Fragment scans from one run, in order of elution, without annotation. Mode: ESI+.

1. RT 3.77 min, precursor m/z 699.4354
699.435 / 0.10
388.208 / 0.09
387.205 / 0.39
370.198 / 0.23
369.194 / 1.00
352.187 / 0.03
351.184 / 0.14
333.173 / 0.08
287.116 / 0.04
269.106 / 0.14
251.095 / 0.03
247.085 / 0.05
241.111 / 0.02
229.075 / 0.12

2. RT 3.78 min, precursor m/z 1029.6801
700.439 / 0.13
699.435 / 0.30
388.208 / 0.07
387.205 / 0.35
370.198 / 0.19
369.195 / 1.00
351.184 / 0.10
333.173 / 0.06
287.116 / 0.03
269.106 / 0.09
247.085 / 0.04
229.075 / 0.09

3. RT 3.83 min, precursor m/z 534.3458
534.342 / 0.14
364.242 / 0.03
363.235 / 0.29
362.232 / 1.00
345.225 / 0.07
344.222 / 0.25
326.211 / 0.05
118.086 / 0.04

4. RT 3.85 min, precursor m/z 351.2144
351.214 / 1.00
334.238 / 0.01
333.205 / 0.02
292.227 / 0.01
195.099 / 0.01
180.102 / 0.01
134.096 / 0.01
125.096 / 0.01
109.101 / 0.01
105.070 / 0.02
95.086 / 0.01
93.070 / 0.01
86.097 / 0.01
81.070 / 0.01

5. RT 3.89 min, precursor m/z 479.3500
479.350 / 0.45
463.350 / 0.08
462.340 / 0.40
461.337 / 1.00
444.328 / 0.04
443.328 / 0.08
326.207 / 0.04
293.219 / 0.04
280.202 / 0.03
237.160 / 0.03
172.133 / 0.05
105.070 / 0.02
95.086 / 0.03
81.070 / 0.02

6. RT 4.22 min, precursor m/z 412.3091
258.170 / 0.06
257.157 / 0.17
256.154 / 1.00
254.211 / 0.05
238.143 / 0.07
210.149 / 0.05
144.102 / 0.03
116.071 / 0.03
95.086 / 0.03
88.040 / 0.04
85.029 / 0.11
81.070 / 0.02

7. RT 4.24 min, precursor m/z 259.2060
259.209 / 1.00
243.211 / 0.38
241.195 / 0.46
161.132 / 0.36
159.117 / 0.52
147.117 / 0.48
145.101 / 0.41
133.101 / 0.38
131.086 / 0.42
121.101 / 0.34
109.101 / 0.42
105.070 / 0.51
95.086 / 0.52
81.070 / 0.41

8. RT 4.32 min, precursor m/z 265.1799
265.178 / 1.00
249.185 / 0.47
248.164 / 0.57
133.101 / 0.39
127.075 / 0.64
125.096 / 0.53
123.081 / 0.98
121.101 / 0.38
109.101 / 0.38
109.065 / 0.38
107.086 / 0.41
95.086 / 0.68
93.070 / 0.39
81.070 / 0.72

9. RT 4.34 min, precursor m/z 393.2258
393.231 / 1.00
375.270 / 0.08
266.138 / 0.08
248.128 / 0.10
119.086 / 0.10
114.066 / 0.08
109.102 / 0.10
107.086 / 0.10
105.070 / 0.11
95.086 / 0.15
93.070 / 0.13
83.086 / 0.08
81.070 / 0.17
79.055 / 0.09

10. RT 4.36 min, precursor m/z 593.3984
593.395 / 1.00
521.305 / 0.14
520.302 / 0.38
453.315 / 0.31
452.312 / 0.94
448.315 / 0.06
407.310 / 0.13
406.306 / 0.39
277.216 / 0.06
156.074 / 0.19
125.094 / 0.05
114.064 / 0.08
110.069 / 0.25
109.099 / 0.06

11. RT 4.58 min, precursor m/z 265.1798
265.179 / 0.94
247.169 / 0.26
219.174 / 0.51
151.112 / 1.00
149.096 / 0.42
123.117 / 0.18
121.101 / 0.17
109.101 / 0.35
107.086 / 0.16
99.081 / 0.32
95.086 / 0.45
95.050 / 0.27
93.070 / 0.20
81.070 / 0.58

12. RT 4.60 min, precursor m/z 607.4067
607.408 / 0.99
521.304 / 0.16
520.302 / 0.41
453.315 / 0.33
452.312 / 1.00
407.309 / 0.13
406.306 / 0.48
277.216 / 0.07
156.077 / 0.22
125.094 / 0.08
110.070 / 0.34
109.100 / 0.08
95.084 / 0.08
81.069 / 0.08

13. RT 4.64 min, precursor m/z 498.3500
498.344 / 1.00
356.243 / 0.32
320.222 / 0.44
293.211 / 0.36
284.222 / 0.44
266.211 / 0.41
172.133 / 0.29
125.096 / 0.31
119.086 / 0.27
109.102 / 0.32
107.086 / 0.27
95.086 / 0.44
93.070 / 0.27
81.070 / 0.37

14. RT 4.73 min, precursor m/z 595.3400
595.343 / 0.28
353.230 / 0.07
351.215 / 0.20
335.218 / 0.09
293.209 / 0.06
282.139 / 0.15
281.136 / 1.00
267.120 / 0.08
251.125 / 0.24
221.115 / 0.06
209.115 / 0.37
207.099 / 0.20
195.099 / 0.13
179.104 / 0.07

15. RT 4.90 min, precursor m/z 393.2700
393.268 / 1.00
376.254 / 0.04
358.238 / 0.05
283.152 / 0.05
279.232 / 0.04
277.194 / 0.06
260.164 / 0.04
151.112 / 0.03
109.101 / 0.04
107.086 / 0.04
99.081 / 0.04
95.086 / 0.06
93.070 / 0.05
81.070 / 0.06

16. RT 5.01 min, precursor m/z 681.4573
681.458 / 0.11
354.233 / 0.10
353.230 / 0.41
352.216 / 0.07
351.214 / 0.24
335.219 / 0.06
293.210 / 0.07
281.135 / 0.06
252.129 / 0.08
251.125 / 0.58
234.123 / 0.27
209.115 / 0.14
196.103 / 0.11
195.099 / 1.00

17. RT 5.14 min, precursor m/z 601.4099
335.216 / 0.04
334.207 / 0.23
333.203 / 1.00
293.211 / 0.04
292.196 / 0.04
291.193 / 0.25
277.216 / 0.04
125.096 / 0.04
109.101 / 0.04
107.086 / 0.04
97.102 / 0.03
95.086 / 0.05
93.070 / 0.04
81.070 / 0.06

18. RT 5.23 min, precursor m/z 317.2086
317.208 / 1.00
317.173 / 0.05

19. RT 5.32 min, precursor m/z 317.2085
317.208 / 1.00

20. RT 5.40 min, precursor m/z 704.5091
410.278 / 0.03
409.275 / 0.26
408.272 / 1.00
320.227 / 0.16
319.224 / 0.80
170.042 / 0.05
152.032 / 0.03
95.086 / 0.02
81.070 / 0.02

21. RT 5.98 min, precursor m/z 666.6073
644.589 / 0.07
643.588 / 0.12
447.346 / 0.02
407.301 / 0.03
392.308 / 0.06
391.305 / 0.18
173.011 / 0.03
172.014 / 0.11
171.014 / 1.00
156.018 / 0.02
155.019 / 0.22
153.003 / 0.12
95.086 / 0.02
81.070 / 0.02

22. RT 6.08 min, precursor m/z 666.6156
644.589 / 0.07
643.587 / 0.11
615.498 / 0.03
407.301 / 0.03
392.308 / 0.05
391.306 / 0.15
353.268 / 0.03
173.013 / 0.03
172.016 / 0.10
171.014 / 1.00
155.019 / 0.21
153.003 / 0.11
95.086 / 0.03
81.070 / 0.03

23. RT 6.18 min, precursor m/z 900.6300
579.373 / 0.14
434.300 / 0.38
433.298 / 1.00
325.077 / 0.11
283.084 / 0.12
281.106 / 0.12
267.094 / 0.12
254.963 / 0.14
247.012 / 0.14
229.001 / 0.52
214.986 / 0.19
213.006 / 0.15
147.122 / 0.20
91.058 / 0.11

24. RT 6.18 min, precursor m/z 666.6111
644.590 / 0.06
643.587 / 0.11
407.300 / 0.03
392.308 / 0.05
391.306 / 0.16
173.014 / 0.03
172.016 / 0.11
171.014 / 1.00
156.021 / 0.02
155.019 / 0.21
153.003 / 0.12

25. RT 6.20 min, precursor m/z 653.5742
653.572 / 1.00
186.033 / 0.10
185.030 / 0.86
172.016 / 0.04
171.014 / 0.52
169.035 / 0.20
167.019 / 0.16
155.019 / 0.10
153.005 / 0.07
109.103 / 0.03
97.103 / 0.03
95.087 / 0.05
83.087 / 0.03
81.071 / 0.05

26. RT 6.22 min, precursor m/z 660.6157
645.590 / 0.06
644.590 / 0.25
643.588 / 0.42
625.592 / 0.03
407.308 / 0.04
392.308 / 0.06
391.306 / 0.20
172.017 / 0.11
171.014 / 1.00
170.994 / 0.03
155.019 / 0.20
153.003 / 0.15
95.087 / 0.03
81.071 / 0.03

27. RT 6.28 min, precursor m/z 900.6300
579.375 / 0.16
434.300 / 0.40
433.298 / 1.00
409.172 / 0.10
325.077 / 0.15
281.106 / 0.12
267.094 / 0.09
254.963 / 0.14
247.012 / 0.12
229.001 / 0.47
214.989 / 0.18
213.006 / 0.11
147.120 / 0.18
91.058 / 0.09

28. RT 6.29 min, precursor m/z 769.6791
769.675 / 0.48
447.355 / 0.04
248.995 / 0.11
247.012 / 0.27
232.996 / 0.21
230.980 / 0.07
230.001 / 0.18
229.001 / 1.00
215.989 / 0.07
214.986 / 0.43
214.010 / 0.06
213.006 / 0.32
198.994 / 0.13
197.012 / 0.16

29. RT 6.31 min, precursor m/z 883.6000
434.299 / 0.34
433.298 / 1.00
325.077 / 0.19
268.979 / 0.13
267.091 / 0.16
255.000 / 0.14
254.963 / 0.26
247.012 / 0.20
240.987 / 0.13
229.002 / 0.67
214.986 / 0.21
213.007 / 0.18
147.120 / 0.29
91.059 / 0.14

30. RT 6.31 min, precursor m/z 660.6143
645.591 / 0.05
644.590 / 0.25
643.588 / 0.36
407.300 / 0.05
392.308 / 0.07
391.305 / 0.21
173.014 / 0.04
172.016 / 0.11
171.014 / 1.00
155.019 / 0.23
153.003 / 0.15
109.103 / 0.03
95.087 / 0.03
81.071 / 0.03

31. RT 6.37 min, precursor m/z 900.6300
579.376 / 0.13
434.300 / 0.35
433.298 / 1.00
409.170 / 0.12
325.083 / 0.14
281.105 / 0.12
267.094 / 0.12
254.962 / 0.15
247.011 / 0.14
229.001 / 0.53
214.989 / 0.15
213.006 / 0.14
147.120 / 0.19
91.058 / 0.10

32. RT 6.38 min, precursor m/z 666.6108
644.589 / 0.07
643.587 / 0.13
407.300 / 0.03
392.308 / 0.06
391.306 / 0.17
173.014 / 0.03
172.016 / 0.10
171.014 / 1.00
156.021 / 0.02
155.019 / 0.22
153.003 / 0.11

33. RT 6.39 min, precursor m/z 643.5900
643.597 / 0.10
335.225 / 0.09
194.928 / 0.18
171.014 / 0.58
155.021 / 0.14
133.087 / 0.09
109.102 / 0.13
98.985 / 1.00
97.103 / 0.11
95.087 / 0.15
89.061 / 0.16
85.102 / 0.23
83.087 / 0.10
81.071 / 0.16

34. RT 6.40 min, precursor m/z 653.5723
653.571 / 1.00
419.309 / 0.02
337.279 / 0.03
186.033 / 0.08
185.030 / 0.61
185.006 / 0.02
172.017 / 0.04
171.014 / 0.32
169.035 / 0.12
167.021 / 0.11
155.019 / 0.08
153.005 / 0.05
109.103 / 0.02
95.086 / 0.03

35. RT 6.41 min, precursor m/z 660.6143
645.592 / 0.05
644.589 / 0.23
643.587 / 0.33
447.354 / 0.02
407.308 / 0.03
392.307 / 0.06
391.305 / 0.19
173.014 / 0.03
172.017 / 0.10
171.014 / 1.00
155.019 / 0.20
153.003 / 0.15

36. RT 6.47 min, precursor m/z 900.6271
434.300 / 0.37
433.298 / 1.00
409.171 / 0.12
325.077 / 0.13
281.105 / 0.12
267.090 / 0.13
254.999 / 0.10
254.962 / 0.17
247.012 / 0.14
229.001 / 0.54
214.986 / 0.17
213.006 / 0.18
147.120 / 0.21
91.058 / 0.12

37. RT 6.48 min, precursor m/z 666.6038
644.590 / 0.08
643.587 / 0.13
447.347 / 0.02
407.300 / 0.03
392.307 / 0.06
391.305 / 0.16
173.014 / 0.02
172.016 / 0.10
171.014 / 1.00
156.021 / 0.02
155.019 / 0.21
153.003 / 0.12

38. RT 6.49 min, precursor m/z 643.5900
447.353 / 0.08
313.277 / 0.05
172.016 / 0.07
171.014 / 0.42
155.021 / 0.10
133.087 / 0.08
109.103 / 0.10
98.985 / 1.00
97.102 / 0.04
95.087 / 0.14
89.061 / 0.13
85.103 / 0.22
83.086 / 0.05
81.071 / 0.10

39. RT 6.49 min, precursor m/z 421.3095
421.310 / 1.00
366.250 / 0.05
365.247 / 0.19
365.205 / 0.01
309.184 / 0.05
171.140 / 0.01
149.025 / 0.01
140.036 / 0.03
109.102 / 0.02
97.102 / 0.01
95.087 / 0.02
89.061 / 0.01
83.087 / 0.01
81.071 / 0.01

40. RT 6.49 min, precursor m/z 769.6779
769.676 / 0.54
248.995 / 0.07
247.012 / 0.33
232.996 / 0.21
231.001 / 0.05
230.984 / 0.10
230.002 / 0.15
229.001 / 1.00
228.980 / 0.07
215.986 / 0.07
214.986 / 0.47
213.006 / 0.30
198.991 / 0.12
197.011 / 0.17

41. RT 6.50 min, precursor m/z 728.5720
548.514 / 0.08
531.499 / 0.11
530.492 / 0.19
461.330 / 0.10
277.273 / 0.21
276.268 / 1.00
272.258 / 0.13
259.241 / 0.13
227.021 / 0.17
225.043 / 0.11
171.016 / 0.08
95.086 / 0.11
81.071 / 0.12
79.056 / 0.09

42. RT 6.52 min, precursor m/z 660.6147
645.605 / 0.04
644.589 / 0.18
643.587 / 0.29
407.301 / 0.04
392.307 / 0.07
391.306 / 0.19
173.013 / 0.03
172.016 / 0.12
171.014 / 1.00
170.993 / 0.03
155.019 / 0.21
153.005 / 0.17
137.010 / 0.03
130.159 / 0.24

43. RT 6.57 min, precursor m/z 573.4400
573.447 / 1.00
531.418 / 0.04
345.214 / 0.02
319.225 / 0.16
292.202 / 0.05
291.193 / 0.31
123.013 / 0.04
111.119 / 0.04
105.001 / 0.33
97.103 / 0.05
95.087 / 0.03
85.102 / 0.08
83.087 / 0.04
81.071 / 0.04

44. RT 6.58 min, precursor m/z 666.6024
645.591 / 0.02
644.590 / 0.09
643.587 / 0.14
407.300 / 0.04
392.308 / 0.07
391.305 / 0.20
173.014 / 0.03
172.016 / 0.10
171.014 / 1.00
156.999 / 0.02
156.021 / 0.02
155.019 / 0.20
153.003 / 0.12

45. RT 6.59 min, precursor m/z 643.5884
643.596 / 0.14
391.314 / 0.07
363.255 / 0.15
335.224 / 0.06
171.014 / 0.60
155.020 / 0.08
133.087 / 0.08
98.985 / 1.00
97.102 / 0.06
95.087 / 0.08
89.060 / 0.28
85.103 / 0.29
83.087 / 0.07
81.071 / 0.12

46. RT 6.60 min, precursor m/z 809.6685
809.666 / 1.00
769.682 / 0.01
557.680 / 0.01
268.980 / 0.01
254.966 / 0.01
248.993 / 0.01
247.013 / 0.01
232.997 / 0.01
229.005 / 0.02
220.989 / 0.01
214.989 / 0.02
197.014 / 0.01
95.086 / 0.01
87.045 / 0.01

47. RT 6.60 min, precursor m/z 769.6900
769.680 / 0.51
248.994 / 0.09
247.012 / 0.35
232.996 / 0.22
231.001 / 0.05
230.982 / 0.04
230.005 / 0.16
229.001 / 1.00
228.980 / 0.06
215.989 / 0.09
214.986 / 0.34
213.010 / 0.28
198.994 / 0.13
197.012 / 0.17

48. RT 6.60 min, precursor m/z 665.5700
665.569 / 0.23
644.590 / 0.05
643.587 / 0.18
407.301 / 0.04
392.307 / 0.03
391.306 / 0.21
172.014 / 0.05
171.014 / 1.00
155.019 / 0.20
153.003 / 0.11

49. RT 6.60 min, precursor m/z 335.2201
335.219 / 1.00
291.259 / 0.07
291.197 / 0.02
290.177 / 0.02
289.150 / 0.02
179.094 / 0.05
151.096 / 0.21
133.087 / 0.08
119.086 / 0.02
107.071 / 0.02
89.061 / 0.21
85.103 / 0.09
85.098 / 0.02
81.071 / 0.02

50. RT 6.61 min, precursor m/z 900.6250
579.373 / 0.13
509.296 / 0.11
434.299 / 0.34
433.298 / 1.00
325.078 / 0.13
281.105 / 0.12
267.090 / 0.16
254.963 / 0.15
247.012 / 0.14
229.001 / 0.48
214.989 / 0.17
213.007 / 0.17
147.122 / 0.20
91.058 / 0.11

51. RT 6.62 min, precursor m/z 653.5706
653.571 / 1.00
207.090 / 0.02
187.028 / 0.02
186.033 / 0.06
185.029 / 0.52
172.017 / 0.03
171.014 / 0.32
170.036 / 0.01
169.035 / 0.15
167.021 / 0.11
155.019 / 0.08
153.005 / 0.05
152.994 / 0.01
151.026 / 0.01

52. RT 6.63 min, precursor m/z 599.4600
599.463 / 1.00
321.244 / 0.07
320.233 / 0.06
319.224 / 0.66
319.191 / 0.04
318.215 / 0.03
317.214 / 0.31
229.005 / 0.07
200.240 / 0.03
177.114 / 0.02
133.087 / 0.07
89.061 / 0.18
85.102 / 0.06
81.071 / 0.03

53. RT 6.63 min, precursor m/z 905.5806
905.579 / 1.00
429.089 / 0.12
360.035 / 0.03
359.028 / 0.14
356.076 / 0.03
355.070 / 0.14
344.981 / 0.02
299.061 / 0.12
285.014 / 0.06
239.095 / 0.12
225.047 / 0.06
221.086 / 0.03
167.055 / 0.08
91.058 / 0.18

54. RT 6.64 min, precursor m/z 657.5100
657.504 / 1.00
629.274 / 0.02
566.662 / 0.02
375.254 / 0.03
336.211 / 0.03
319.229 / 0.07
200.240 / 0.09
177.114 / 0.02
171.016 / 0.03
133.087 / 0.02
101.061 / 0.02
97.102 / 0.02
89.060 / 0.13
85.102 / 0.03

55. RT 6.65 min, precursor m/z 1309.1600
667.572 / 0.25
666.572 / 0.74
666.467 / 0.03
665.569 / 1.00

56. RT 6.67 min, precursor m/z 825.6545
825.657 / 1.00
648.677 / 0.01
275.125 / 0.02
130.160 / 0.02

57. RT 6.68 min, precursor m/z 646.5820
335.223 / 0.09
315.267 / 0.06
264.272 / 0.08
200.240 / 0.28
130.161 / 0.08
98.986 / 1.00
87.955 / 0.05
85.103 / 0.09
75.057 / 0.05

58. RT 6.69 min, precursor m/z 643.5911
357.162 / 0.06
309.016 / 0.05
200.239 / 0.10
171.014 / 0.71
133.088 / 0.08
98.985 / 1.00
89.061 / 0.28
85.103 / 0.31
85.098 / 0.05
81.071 / 0.06

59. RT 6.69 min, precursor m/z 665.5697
665.569 / 0.61
644.590 / 0.05
643.587 / 0.14
407.301 / 0.03
392.308 / 0.03
391.305 / 0.16
172.013 / 0.05
171.014 / 1.00
155.019 / 0.22
153.003 / 0.12

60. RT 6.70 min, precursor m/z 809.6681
809.666 / 1.00

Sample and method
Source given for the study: Homo sapiens
Instrument: Q Exactive
Preparation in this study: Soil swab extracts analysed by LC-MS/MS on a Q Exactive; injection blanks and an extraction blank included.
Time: 18 days since placement
Setting: pine forest
Treatment: corpse decomposition
Material: soil beneath corpse left hip
Health: post rupture
Project: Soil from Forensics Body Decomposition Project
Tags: Corpse, Swab, Decomposition
MassIVE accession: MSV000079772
